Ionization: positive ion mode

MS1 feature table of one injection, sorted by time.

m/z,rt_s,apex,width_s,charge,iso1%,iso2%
758.595,977,5.2e1,4,-,-,-
341.276,977,4.9e1,15,-,-,-
481.432,978,1.4e2,23,-,-,-
435.362,978,1.4e2,11,-,-,-
601.497,978,1.3e2,9,-,-,-
506.450,978,1.2e2,22,-,-,-
619.554,978,1.2e2,5,-,-,-
377.291,978,1.2e2,39,-,-,-
630.187,978,9.2e1,4,1,43,-
643.550,978,9.1e1,4,-,-,-
669.559,978,7.8e1,3,-,-,-
500.392,978,7.3e1,5,-,-,-
371.093,978,5.4e1,4,-,-,-
597.608,978,4.7e1,5,-,-,-
741.611,978,4.2e1,4,-,-,-
629.194,978,1.4e2,3,-,-,-
574.517,978,1.4e2,7,-,-,-
443.333,978,1.1e2,29,-,-,-
558.472,978,1.1e2,13,-,-,-
642.206,978,8.4e1,4,1,59,-
554.441,978,7.5e1,5,-,-,-
393.310,978,6.9e1,4,-,-,-
402.287,978,6.1e1,20,-,-,-
747.561,978,5.5e1,8,-,-,-
381.322,978,5.1e1,3,-,-,-
103.956,978,5.0e1,66,-,-,-
666.687,978,5.0e1,7,-,-,-
604.567,979,1.5e2,7,-,-,-
632.591,979,1.2e2,8,-,-,-
525.498,979,1.1e2,5,-,-,-
656.554,979,1.1e2,9,-,-,-
641.538,979,9.8e1,9,-,-,-
516.426,979,9.0e1,16,-,-,-
665.656,979,4.6e1,5,-,-,-
633.571,979,1.2e2,6,-,-,-
674.649,979,6.3e1,7,-,-,-
399.360,979,4.4e1,4,-,-,-
615.505,980,1.5e2,18,-,-,-
533.466,980,1.4e2,21,-,-,-
589.502,980,1.4e2,5,-,-,-
396.330,980,1.4e2,21,-,-,-
697.441,980,1.3e2,6,-,-,-
436.372,980,1.2e2,45,-,-,-
366.311,980,1.1e2,9,-,-,-
532.464,980,1.0e2,4,-,-,-
638.643,980,8.7e1,2,-,-,-
511.377,980,7.2e1,3,-,-,-
704.696,980,5.2e1,4,-,-,-
555.565,980,4.8e1,4,-,-,-
611.182,980,4.1e1,11,-,-,-
608.604,980,1.5e2,5,-,-,-
459.350,980,1.4e2,56,1,42,-
556.452,980,1.4e2,3,-,-,-
480.430,980,1.4e2,22,-,-,-
335.275,980,1.2e2,18,-,-,-
494.447,980,1.1e2,9,-,-,-
673.579,980,1.1e2,5,-,-,-
471.359,980,8.7e1,7,-,-,-
964.722,980,6.8e1,4,-,-,-
678.259,980,3.4e1,3,-,-,-
541.442,981,1.2e2,6,-,-,-
609.604,981,9.6e1,6,-,-,-
476.400,981,9.3e1,16,-,-,-
644.606,981,7.8e1,5,-,-,-
687.544,981,5.9e1,8,-,-,-
509.379,981,5.5e1,4,-,-,-
349.278,981,5.5e1,4,-,-,-
520.463,981,1.2e2,3,-,-,-
595.496,981,9.4e1,4,-,-,-
363.284,981,7.3e1,5,-,-,-
969.657,981,6.6e1,4,-,-,-
610.176,981,5.2e1,16,-,-,-
1213.569,982,1.4e2,4,1,75,-
646.616,982,9.4e1,11,-,-,-
703.539,982,6.9e1,4,-,-,-
647.603,982,6.7e1,6,-,-,-
1212.575,982,5.9e1,3,-,-,-
716.559,982,5.8e1,4,-,-,-
969.676,982,5.1e1,5,-,-,-
745.581,982,5.1e1,3,-,-,-
661.647,982,4.6e1,5,-,-,-
338.333,982,4.4e1,5,-,-,-
673.282,982,4.2e1,3,-,-,-
705.530,982,3.7e1,3,-,-,-
542.434,982,1.3e2,6,-,-,-
492.429,982,1.3e2,13,-,-,-
622.609,982,1.1e2,3,-,-,-
650.639,982,1.1e2,14,1,49,-
634.618,982,9.4e1,5,-,-,-
612.509,982,8.9e1,4,-,-,-
431.330,982,6.0e1,8,-,-,-
622.272,982,5.8e1,3,-,-,-
455.332,982,5.2e1,4,-,-,-
760.581,982,5.1e1,4,-,-,-
965.726,982,5.0e1,6,-,-,-
322.293,982,4.1e1,15,-,-,-
461.370,983,1.3e2,5,-,-,-
523.480,983,1.3e2,8,-,-,-
629.264,983,1.3e2,4,-,-,-
541.436,983,1.0e2,9,-,-,-
429.311,983,7.7e1,13,-,-,-
394.338,983,7.6e1,17,-,-,-
702.680,983,4.8e1,8,-,-,-
935.703,983,4.3e1,5,-,-,-
467.420,983,1.3e2,3,-,-,-
546.476,983,1.2e2,18,-,-,-
920.692,983,1.2e2,8,1,65,29
537.497,983,1.1e2,7,-,-,-
662.635,983,1.0e2,7,-,-,-
925.646,983,9.5e1,8,-,-,-
772.605,983,3.7e1,4,-,-,-
621.268,983,3.7e1,3,-,-,-
441.367,984,1.5e2,4,-,-,-
560.487,984,1.3e2,5,-,-,-
613.509,984,1.1e2,4,-,-,-
553.438,984,8.2e1,6,-,-,-
523.389,984,5.7e1,6,-,-,-
352.297,984,4.7e1,5,-,-,-
140.994,984,3.3e1,5,-,-,-
587.489,984,1.3e2,10,-,-,-
618.574,984,1.2e2,5,-,-,-
546.485,984,1.1e2,4,-,-,-
877.666,984,1.1e2,3,1,57,-
380.313,984,9.8e1,9,-,-,-
926.616,984,9.1e1,4,-,-,-
367.302,984,9.1e1,31,-,-,-
511.397,984,7.3e1,6,-,-,-
514.404,984,6.0e1,4,-,-,-
681.549,984,5.6e1,7,-,-,-
528.542,984,4.3e1,8,-,-,-
577.509,985,1.2e2,5,-,-,-
582.589,985,1.1e2,12,-,-,-
655.550,985,8.8e1,10,-,-,-
882.625,985,6.5e1,7,-,-,-
890.680,985,6.2e1,6,-,-,-
472.373,985,6.2e1,18,-,-,-
407.333,985,6.0e1,5,-,-,-
423.356,985,1.4e2,4,-,-,-
560.495,985,1.2e2,9,-,-,-
569.465,985,9.7e1,11,-,-,-
558.483,985,9.3e1,6,-,-,-
674.500,985,6.1e1,7,-,-,-
881.610,986,1.0e2,6,-,-,-
598.497,986,9.3e1,7,-,-,-
539.432,986,9.0e1,5,-,-,-
457.346,986,8.8e1,6,-,-,-
540.437,986,8.2e1,5,-,-,-
469.351,986,8.2e1,5,-,-,-
434.363,986,7.2e1,15,-,-,-
354.288,986,6.7e1,6,-,-,-
381.313,986,6.3e1,8,-,-,-
336.287,986,5.5e1,4,-,-,-
740.629,986,4.6e1,4,-,-,-
556.577,986,4.0e1,8,-,-,-
473.374,986,1.3e2,5,-,-,-
519.444,986,1.3e2,3,-,-,-
520.462,986,1.3e2,13,-,-,-
588.533,986,1.1e2,5,-,-,-
532.459,986,1.1e2,11,-,-,-
496.466,986,1.1e2,6,-,-,-
530.440,986,1.0e2,6,-,-,-
662.644,986,9.6e1,4,-,-,-
511.481,986,8.8e1,4,-,-,-
413.282,986,5.6e1,3,-,-,-
688.659,986,5.5e1,5,-,-,-
405.316,986,4.9e1,9,-,-,-
382.327,986,4.5e1,9,-,-,-
455.402,987,1.4e2,3,-,-,-
438.380,987,1.4e2,57,-,-,-
556.444,987,1.4e2,8,-,-,-
425.371,987,1.2e2,25,-,-,-
495.443,987,1.2e2,4,-,-,-
568.465,987,9.5e1,5,-,-,-
497.470,987,8.1e1,9,-,-,-
553.540,987,7.6e1,2,-,-,-
678.683,987,6.1e1,3,-,-,-
770.644,987,4.6e1,6,-,-,-
428.406,987,4.1e1,4,-,-,-
601.492,987,1.4e2,8,-,-,-
837.588,987,1.3e2,8,-,-,-
366.313,987,1.1e2,20,-,-,-
648.622,987,1.1e2,2,-,-,-
582.495,987,9.6e1,5,-,-,-
676.658,987,8.4e1,2,-,-,-
415.296,987,7.9e1,15,-,-,-
838.603,987,7.7e1,7,-,-,-
712.605,987,7.4e1,5,-,-,-
652.651,987,7.1e1,7,-,-,-
217.103,987,6.9e1,24,-,-,-
846.646,987,6.9e1,7,-,-,-
539.528,987,6.5e1,5,-,-,-
427.388,987,6.4e1,6,-,-,-
688.664,987,6.3e1,6,-,-,-
371.276,987,5.3e1,3,-,-,-
590.546,988,1.5e2,16,-,-,-
620.598,988,1.4e2,31,-,-,-
335.274,988,1.2e2,6,-,-,-
646.605,988,1.2e2,6,-,-,-
555.452,988,1.1e2,4,-,-,-
653.535,988,9.7e1,3,-,-,-
630.480,988,7.4e1,5,-,-,-
725.601,988,5.7e1,5,-,-,-
611.614,988,3.9e1,3,-,-,-
495.453,988,1.2e2,18,-,-,-
471.366,988,8.3e1,11,-,-,-
510.387,988,8.0e1,8,-,-,-
672.522,988,7.6e1,4,-,-,-
663.617,988,7.6e1,5,-,-,-
426.379,988,6.5e1,3,-,-,-
590.540,989,1.4e2,4,-,-,-
542.423,989,1.4e2,6,-,-,-
685.540,989,1.3e2,6,-,-,-
793.565,989,1.2e2,9,-,-,-
635.576,989,1.1e2,7,-,-,-
641.527,989,1.1e2,9,-,-,-
630.582,989,1.0e2,8,-,-,-
422.364,989,9.9e1,18,-,-,-
638.640,989,8.5e1,7,-,-,-
542.562,989,3.8e1,12,-,-,-
589.500,989,1.5e2,4,-,-,-
560.478,989,1.3e2,5,-,-,-
599.496,989,1.2e2,9,-,-,-
502.408,989,9.3e1,6,-,-,-
540.426,989,8.5e1,5,-,-,-
747.576,989,7.0e1,18,-,-,-
742.610,989,6.1e1,4,-,-,-
413.373,989,4.8e1,5,-,-,-
569.586,989,4.2e1,9,-,-,-
555.457,990,1.3e2,13,-,-,-
684.578,990,1.1e2,9,-,-,-
597.495,990,1.1e2,5,-,-,-
530.436,990,9.6e1,10,-,-,-
616.572,990,9.2e1,5,-,-,-
802.619,990,8.4e1,10,1,62,45
381.318,990,6.1e1,7,-,-,-
353.281,990,5.6e1,6,-,-,-
719.552,990,4.7e1,10,-,-,-
716.703,990,3.2e1,5,-,-,-
452.395,990,1.3e2,4,-,-,-
460.369,990,7.8e1,5,-,-,-
794.570,990,7.8e1,8,-,-,-
697.590,990,7.1e1,7,-,-,-
695.572,990,6.0e1,4,-,-,-
399.353,990,5.2e1,5,-,-,-
352.298,990,3.8e1,3,-,-,-
406.336,990,3.4e1,4,-,-,-
643.536,991,1.1e2,10,-,-,-
596.596,991,9.8e1,4,-,-,-
380.319,991,9.7e1,12,-,-,-
750.544,991,7.9e1,7,-,-,-
481.349,991,5.0e1,4,-,-,-
392.299,991,4.9e1,13,-,-,-
359.235,991,3.5e1,9,-,-,-
195.120,991,3.4e1,7,-,-,-
383.329,991,3.3e1,4,-,-,-
521.466,991,1.3e2,5,-,-,-
509.464,991,1.2e2,5,-,-,-
703.548,991,9.0e1,13,-,-,-
596.492,991,8.5e1,5,-,-,-
644.492,991,8.4e1,4,-,-,-
673.555,991,8.3e1,3,-,-,-
765.516,991,7.3e1,7,1,56,-
429.310,991,7.2e1,6,-,-,-
355.291,991,6.6e1,9,-,-,-
610.527,991,6.4e1,3,-,-,-
755.600,991,4.9e1,4,-,-,-
387.266,991,3.4e1,6,-,-,-
494.450,992,1.2e2,2,-,-,-
598.506,992,1.1e2,4,-,-,-
758.592,992,8.6e1,3,-,-,-
457.352,992,8.3e1,4,-,-,-
407.329,992,5.9e1,3,-,-,-
791.586,992,4.7e1,5,-,-,-
730.714,992,3.4e1,5,-,-,-
542.431,992,1.5e2,7,-,-,-
619.540,992,1.3e2,5,-,-,-
662.646,992,9.6e1,3,-,-,-
624.624,992,8.2e1,4,-,-,-
678.670,992,7.8e1,4,-,-,-
397.334,992,7.8e1,11,-,-,-
664.662,992,7.0e1,15,-,-,-
420.352,992,5.4e1,7,-,-,-
434.364,993,6.7e1,6,-,-,-
514.414,993,6.6e1,10,-,-,-
365.287,993,6.5e1,8,-,-,-
417.313,993,6.3e1,5,-,-,-
707.495,993,5.9e1,5,-,-,-
705.516,993,1.2e2,14,-,-,-
453.401,993,1.2e2,20,-,-,-
504.436,993,9.0e1,9,-,-,-
377.290,993,8.8e1,5,-,-,-
607.590,993,8.4e1,3,-,-,-
368.300,993,7.3e1,7,-,-,-
394.343,993,6.2e1,5,-,-,-
313.235,993,5.6e1,15,-,-,-
722.511,993,5.5e1,4,-,-,-
420.344,993,5.0e1,7,-,-,-
555.567,993,3.8e1,6,-,-,-
480.421,994,1.2e2,6,-,-,-
661.483,994,1.2e2,11,1,55,-
560.491,994,1.2e2,4,-,-,-
495.450,994,1.1e2,6,-,-,-
466.409,994,1.1e2,9,-,-,-
698.596,994,9.2e1,3,-,-,-
474.380,994,8.3e1,4,-,-,-
408.356,994,8.0e1,5,-,-,-
512.499,994,7.6e1,4,-,-,-
553.544,994,6.4e1,6,-,-,-
674.652,994,6.4e1,4,-,-,-
413.367,994,5.4e1,4,-,-,-
733.571,994,5.2e1,6,-,-,-
536.493,994,1.5e2,3,-,-,-
623.565,994,1.4e2,9,-,-,-
551.514,994,1.1e2,9,-,-,-
411.357,994,9.2e1,6,-,-,-
688.502,994,7.1e1,3,-,-,-
679.449,994,4.1e1,3,-,-,-
484.484,994,3.7e1,3,-,-,-
608.600,995,1.4e2,5,-,-,-
629.528,995,1.2e2,6,-,-,-
735.457,995,1.1e2,3,1,45,-
478.414,995,1.1e2,29,-,-,-
671.548,995,9.5e1,12,-,-,-
506.452,995,9.4e1,3,-,-,-
616.569,995,8.6e1,3,-,-,-
712.611,995,7.5e1,4,-,-,-
716.565,995,7.0e1,6,-,-,-
526.532,995,5.6e1,7,-,-,-
601.487,995,1.5e2,5,-,-,-
626.527,995,1.4e2,10,-,-,-
335.275,995,1.1e2,17,-,-,-
546.483,995,1.1e2,6,-,-,-
667.564,995,1.0e2,5,-,-,-
457.343,995,7.9e1,7,-,-,-
610.616,995,7.7e1,4,-,-,-
495.356,995,5.2e1,4,-,-,-
430.319,995,3.5e1,3,-,-,-
670.556,996,1.5e2,6,-,-,-
473.370,996,1.4e2,9,-,-,-
391.291,996,1.4e2,19,-,-,-
634.613,996,1.4e2,15,-,-,-
455.388,996,1.3e2,5,-,-,-
522.471,996,1.3e2,7,-,-,-
585.478,996,1.1e2,4,-,-,-
476.400,996,9.2e1,11,-,-,-
790.592,996,8.5e1,5,-,-,-
368.303,996,6.7e1,12,-,-,-
413.375,996,5.1e1,7,-,-,-
598.614,996,3.8e1,3,-,-,-
527.430,996,1.5e2,13,-,-,-
627.515,996,1.2e2,9,-,-,-
642.546,996,1.2e2,6,-,-,-
532.467,996,1.1e2,7,-,-,-
565.537,996,9.6e1,6,-,-,-
788.596,996,8.7e1,5,-,-,-
540.439,996,8.1e1,4,-,-,-
429.311,996,7.5e1,3,-,-,-
355.289,996,6.2e1,4,-,-,-
395.332,996,5.3e1,15,-,-,-
635.427,996,4.7e1,5,-,-,-
442.346,996,4.4e1,3,-,-,-
322.293,996,3.2e1,7,-,-,-
589.494,997,1.5e2,8,-,-,-
552.535,997,1.5e2,8,-,-,-
587.478,997,1.3e2,17,-,-,-
628.530,997,1.3e2,4,-,-,-
357.257,997,1.2e2,42,-,-,-
655.538,997,1.1e2,4,-,-,-
510.487,997,1.0e2,13,-,-,-
502.411,997,7.2e1,3,-,-,-
695.558,997,7.0e1,6,-,-,-
607.535,997,1.4e2,7,-,-,-
587.485,997,1.4e2,4,-,-,-
367.305,997,1.0e2,7,-,-,-
511.404,997,8.8e1,5,-,-,-
471.369,997,8.0e1,5,-,-,-
514.422,997,7.6e1,5,-,-,-
683.562,997,7.3e1,9,-,-,-
742.629,997,6.7e1,7,-,-,-
715.572,997,6.3e1,6,-,-,-
791.612,997,4.3e1,5,-,-,-
492.429,998,1.2e2,10,-,-,-
597.500,998,1.2e2,6,-,-,-
469.346,998,1.2e2,3,-,-,-
443.332,998,1.1e2,13,-,-,-
466.405,998,1.1e2,10,-,-,-
602.549,998,1.1e2,5,-,-,-
411.352,998,9.0e1,3,-,-,-
512.508,998,6.3e1,4,-,-,-
658.629,998,5.0e1,5,-,-,-
467.336,998,5.0e1,5,-,-,-
759.612,998,4.7e1,4,-,-,-
665.659,998,4.0e1,4,-,-,-
718.711,998,3.3e1,4,-,-,-
507.448,998,1.5e2,30,-,-,-
585.491,998,1.3e2,4,-,-,-
659.536,998,1.3e2,9,-,-,-
506.445,998,1.2e2,4,-,-,-
554.550,998,1.2e2,8,-,-,-
497.472,998,6.5e1,5,-,-,-
